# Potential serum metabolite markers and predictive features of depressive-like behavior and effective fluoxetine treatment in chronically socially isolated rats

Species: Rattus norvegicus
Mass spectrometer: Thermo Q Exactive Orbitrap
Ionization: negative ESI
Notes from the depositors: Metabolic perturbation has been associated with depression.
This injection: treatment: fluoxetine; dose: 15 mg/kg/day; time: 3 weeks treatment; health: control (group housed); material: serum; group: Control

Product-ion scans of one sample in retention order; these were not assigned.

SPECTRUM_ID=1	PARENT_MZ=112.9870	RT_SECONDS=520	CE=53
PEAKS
  68.996 | 100
  85.030 | 47
  84.022 | 11
  55.019 | 10
$$$$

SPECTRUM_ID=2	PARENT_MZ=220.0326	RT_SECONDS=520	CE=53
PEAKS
  61.988 | 100
  58.029 | 21
  127.932 | 20
  90.050 | 19
$$$$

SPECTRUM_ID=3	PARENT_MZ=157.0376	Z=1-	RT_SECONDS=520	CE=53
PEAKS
  99.010 | 100
  116.036 | 75
  97.005 | 34
  106.911 | 26
  58.925 | 23
$$$$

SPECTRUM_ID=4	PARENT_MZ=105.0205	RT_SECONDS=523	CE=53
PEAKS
  105.021 | 100
  72.993 | 49
  75.009 | 29
  59.014 | 16
$$$$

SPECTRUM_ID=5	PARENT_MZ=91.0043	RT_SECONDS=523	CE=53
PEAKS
  66.929 | 100
  68.985 | 84
$$$$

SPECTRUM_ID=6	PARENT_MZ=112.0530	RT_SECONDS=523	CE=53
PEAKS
  112.053 | 100
  91.975 | 4
  80.905 | 3
  56.056 | 3
$$$$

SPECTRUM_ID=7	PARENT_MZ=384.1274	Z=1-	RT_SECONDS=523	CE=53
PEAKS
  157.037 | 100
  374.856 | 71
  91.975 | 70
  270.003 | 64
  58.956 | 59
  53.952 | 46
$$$$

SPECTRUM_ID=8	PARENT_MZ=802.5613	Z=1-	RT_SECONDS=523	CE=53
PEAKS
  78.959 | 100
  91.975 | 85
  279.234 | 65
  802.554 | 55
  742.535 | 41
  376.190 | 30
  255.233 | 30
  604.923 | 25
  317.042 | 24
$$$$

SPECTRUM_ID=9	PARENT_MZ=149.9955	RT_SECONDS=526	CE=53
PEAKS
  106.005 | 100
  149.995 | 93
  71.649 | 60
  56.789 | 54
  98.494 | 49
  50.855 | 45
$$$$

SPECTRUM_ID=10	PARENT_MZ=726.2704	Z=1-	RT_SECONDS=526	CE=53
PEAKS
  272.090 | 100
  91.976 | 95
  693.710 | 81
  669.580 | 79
  554.233 | 75
  353.165 | 67
  363.797 | 66
  343.685 | 65
  492.718 | 65
  511.778 | 64
  166.961 | 63
  349.091 | 63
$$$$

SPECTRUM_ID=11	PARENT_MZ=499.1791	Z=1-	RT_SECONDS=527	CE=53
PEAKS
  309.918 | 100
  447.562 | 99
  393.546 | 94
  97.533 | 87
  140.268 | 83
  209.864 | 81
  61.724 | 78
  68.312 | 74
  70.918 | 73
  53.659 | 69
$$$$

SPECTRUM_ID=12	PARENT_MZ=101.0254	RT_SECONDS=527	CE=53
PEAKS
  91.975 | 100
  64.896 | 77
  55.019 | 71
  101.025 | 67
  73.030 | 64
  54.960 | 54
$$$$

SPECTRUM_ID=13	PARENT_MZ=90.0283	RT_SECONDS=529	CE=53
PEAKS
  90.029 | 100
  61.027 | 4
  75.591 | 4
  87.956 | 4
$$$$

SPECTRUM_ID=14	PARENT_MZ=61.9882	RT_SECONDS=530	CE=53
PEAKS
  61.988 | 100
$$$$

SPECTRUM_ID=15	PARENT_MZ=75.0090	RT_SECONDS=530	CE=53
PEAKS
  75.009 | 100
  66.245 | 9
  53.446 | 8
  62.834 | 8
$$$$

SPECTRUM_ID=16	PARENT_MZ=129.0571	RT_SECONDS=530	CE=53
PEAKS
  84.943 | 100
  129.057 | 62
  91.977 | 60
  70.931 | 54
$$$$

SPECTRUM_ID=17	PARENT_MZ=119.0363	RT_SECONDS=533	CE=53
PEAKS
  119.037 | 100
  59.014 | 71
  72.993 | 51
  75.009 | 31
  71.014 | 28
  60.968 | 19
$$$$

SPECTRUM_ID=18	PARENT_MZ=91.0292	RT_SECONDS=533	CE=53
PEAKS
  91.029 | 100
  77.867 | 16
  55.414 | 16
  68.273 | 15
$$$$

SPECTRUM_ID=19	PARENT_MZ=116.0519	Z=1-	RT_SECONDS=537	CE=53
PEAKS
  116.052 | 100
  60.516 | 2
  81.150 | 2
  50.974 | 2
  91.788 | 2
  54.226 | 2
  53.828 | 2
  54.224 | 2
$$$$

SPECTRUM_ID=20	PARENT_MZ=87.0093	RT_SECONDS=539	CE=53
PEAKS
  87.010 | 100
  80.262 | 20
  58.001 | 17
  67.227 | 17
$$$$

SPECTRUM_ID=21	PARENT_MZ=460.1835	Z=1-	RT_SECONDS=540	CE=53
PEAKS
  116.052 | 100
  203.083 | 61
  256.095 | 37
  91.976 | 19
  142.067 | 17
  74.025 | 11
  159.095 | 10
  397.383 | 9
  113.844 | 8
  137.015 | 8
  55.986 | 7
  76.952 | 7
$$$$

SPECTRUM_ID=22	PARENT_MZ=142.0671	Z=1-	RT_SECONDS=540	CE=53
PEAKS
  142.067 | 100
  114.584 | 6
  57.507 | 6
  58.168 | 5
$$$$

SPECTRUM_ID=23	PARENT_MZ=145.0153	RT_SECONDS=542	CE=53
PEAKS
  91.977 | 100
  91.972 | 48
  86.322 | 38
  59.864 | 32
$$$$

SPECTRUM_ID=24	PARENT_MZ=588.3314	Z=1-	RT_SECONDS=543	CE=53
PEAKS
  529.312 | 100
  78.959 | 95
  304.237 | 10
  528.308 | 9
  59.014 | 6
  303.233 | 4
  152.997 | 4
  91.977 | 4
  168.044 | 4
  91.972 | 3
  62.964 | 2
  472.569 | 2
  110.089 | 2
  181.103 | 2
  529.251 | 1
$$$$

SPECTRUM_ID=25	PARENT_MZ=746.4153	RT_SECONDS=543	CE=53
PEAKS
  116.052 | 100
  78.959 | 99
  746.417 | 53
  91.975 | 52
  203.084 | 31
  74.025 | 23
  142.068 | 22
  387.230 | 16
  273.939 | 14
  109.037 | 13
  80.983 | 13
  214.052 | 12
  57.031 | 11
  62.904 | 10
$$$$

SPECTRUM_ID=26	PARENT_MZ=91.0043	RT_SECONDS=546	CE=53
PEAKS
  64.345 | 100
  52.209 | 98
  58.726 | 95
$$$$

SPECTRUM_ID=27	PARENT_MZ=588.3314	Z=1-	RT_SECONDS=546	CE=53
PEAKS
  78.959 | 100
  530.319 | 47
  305.248 | 14
  80.964 | 5
  91.977 | 5
  529.315 | 4
  59.014 | 4
  554.701 | 3
  196.080 | 3
  168.045 | 3
  324.912 | 3
  386.970 | 2
  72.017 | 2
$$$$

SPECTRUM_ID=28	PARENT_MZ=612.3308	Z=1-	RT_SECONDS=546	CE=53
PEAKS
  78.959 | 100
  554.324 | 63
  91.973 | 13
  91.978 | 7
  192.786 | 6
  220.069 | 5
  151.012 | 5
$$$$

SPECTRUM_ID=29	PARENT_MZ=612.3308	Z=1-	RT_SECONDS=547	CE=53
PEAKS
  78.959 | 100
  553.315 | 52
  89.025 | 21
  91.973 | 20
  155.160 | 7
$$$$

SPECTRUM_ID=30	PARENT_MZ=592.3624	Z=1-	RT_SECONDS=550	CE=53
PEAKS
  78.959 | 100
  592.360 | 72
  532.337 | 58
  307.266 | 47
  91.977 | 21
  101.866 | 12
  417.242 | 11
  418.709 | 10
  71.025 | 8
  54.045 | 8
$$$$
